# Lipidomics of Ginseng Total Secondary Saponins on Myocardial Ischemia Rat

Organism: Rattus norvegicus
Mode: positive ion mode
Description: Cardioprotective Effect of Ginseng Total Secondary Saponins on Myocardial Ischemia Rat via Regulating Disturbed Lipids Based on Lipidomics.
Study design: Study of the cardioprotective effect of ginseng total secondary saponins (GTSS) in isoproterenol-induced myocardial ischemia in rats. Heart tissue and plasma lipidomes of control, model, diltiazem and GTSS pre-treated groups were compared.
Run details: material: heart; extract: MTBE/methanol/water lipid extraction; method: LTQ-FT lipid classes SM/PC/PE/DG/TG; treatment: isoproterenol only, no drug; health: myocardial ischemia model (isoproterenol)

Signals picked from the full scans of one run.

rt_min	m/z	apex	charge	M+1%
13.50	801.683	5.7e5	1	50
13.50	680.582	1.2e5	1	49
13.50	827.699	5.1e4	1	68
13.51	706.597	8.6e4	1	33
13.53	620.561	5.7e4	1	35
13.54	641.490	2.7e4	-	-
13.54	598.577	2.0e4	-	-
13.56	744.592	5.2e5	1	47
13.56	634.613	7.8e4	1	31
13.56	727.565	6.2e4	1	51
13.56	765.521	5.6e4	1	50
13.56	749.547	3.8e4	-	-
13.56	701.493	2.7e4	-	-
13.57	974.750	8.0e4	1	72
13.57	793.598	3.4e4	-	-
13.57	640.587	3.1e4	-	-
13.59	650.644	5.6e4	1	59
13.59	815.580	1.8e4	-	-
13.59	810.625	1.3e4	-	-
13.60	645.542	1.4e4	-	-
13.63	792.554	1.0e4	-	-
13.65	841.715	3.5e4	-	-
13.65	870.694	2.5e4	-	-
13.68	815.699	1.4e6	1	51
13.68	837.681	1.2e5	1	57
13.68	407.849	3.6e4	-	-
13.68	853.655	3.2e4	-	-
13.71	622.613	1.1e5	1	31
13.71	630.618	4.8e4	1	50
13.71	644.595	2.4e4	-	-
13.71	604.602	2.3e4	-	-
13.73	648.628	1.8e5	1	47
13.73	844.681	8.4e4	1	55
13.73	670.610	4.5e4	1	44
13.73	686.584	1.5e4	-	-
13.79	682.597	9.3e4	1	40
13.79	708.613	6.7e4	1	54
13.79	703.527	2.7e4	-	-
13.79	729.542	2.0e4	-	-
13.79	768.553	1.2e4	-	-
13.80	792.595	7.7e4	-	-
13.80	817.718	1.3e4	-	-
13.80	713.569	1.3e4	-	-
13.82	627.532	2.1e4	-	-
13.83	622.576	9.1e4	1	48
13.83	643.506	5.3e4	-	-
13.85	829.715	9.5e4	1	47
13.85	927.661	1.3e4	-	-
13.88	848.632	1.9e4	1	86
13.90	636.629	7.1e4	1	42
13.90	618.618	1.8e4	-	-
13.90	658.611	1.5e4	-	-
13.91	662.644	2.0e4	-	-
13.91	810.625	1.5e4	-	-
13.96	794.602	8.5e3	-	-
13.97	872.709	1.1e4	-	-
14.01	792.551	8.4e3	-	-
14.07	833.584	2.2e5	1	65
14.07	817.610	1.6e5	1	50
14.07	814.576	1.1e5	1	36
14.07	701.493	8.5e4	-	-
14.08	812.653	4.8e6	1	55
14.08	795.628	3.8e5	1	57
14.08	406.327	1.3e5	2	51
14.08	650.644	1.0e5	1	48
14.08	863.665	8.5e4	1	76
14.08	840.686	7.3e4	1	36
14.11	812.623	1.0e5	1	70
14.19	837.710	4.0e4	-	-
14.19	840.708	1.1e4	-	-
14.20	702.496	2.9e4	-	-
14.23	768.553	1.2e4	-	-
14.25	810.600	1.7e4	-	-
14.26	425.214	1.0e4	-	-
14.28	664.659	2.1e4	-	-
14.33	403.233	9.8e3	-	-
14.37	968.770	9.5e3	1	88
14.41	782.568	1.1e4	-	-
14.41	533.527	8.5e3	-	-
14.45	918.754	1.7e4	1	54
14.47	964.900	3.9e4	1	66
14.47	764.676	2.3e4	1	53
14.47	630.618	1.1e4	-	-
14.47	892.737	9.2e3	-	-
14.48	816.707	2.9e4	1	54
14.48	944.769	2.3e4	-	-
14.48	790.691	2.0e4	-	-
14.50	842.723	2.4e4	-	-
14.53	945.772	1.4e4	-	-
14.53	900.712	9.4e3	-	-
14.55	915.684	2.1e4	1	44
14.55	843.725	1.4e4	-	-
14.55	889.667	8.8e3	-	-
14.56	894.754	7.6e4	1	60
14.56	868.738	3.6e4	1	67
14.64	970.785	1.2e4	1	83
14.66	786.600	1.5e4	-	-
14.69	403.233	9.8e3	-	-
14.72	908.748	1.6e4	-	-
14.74	880.717	6.4e5	1	67
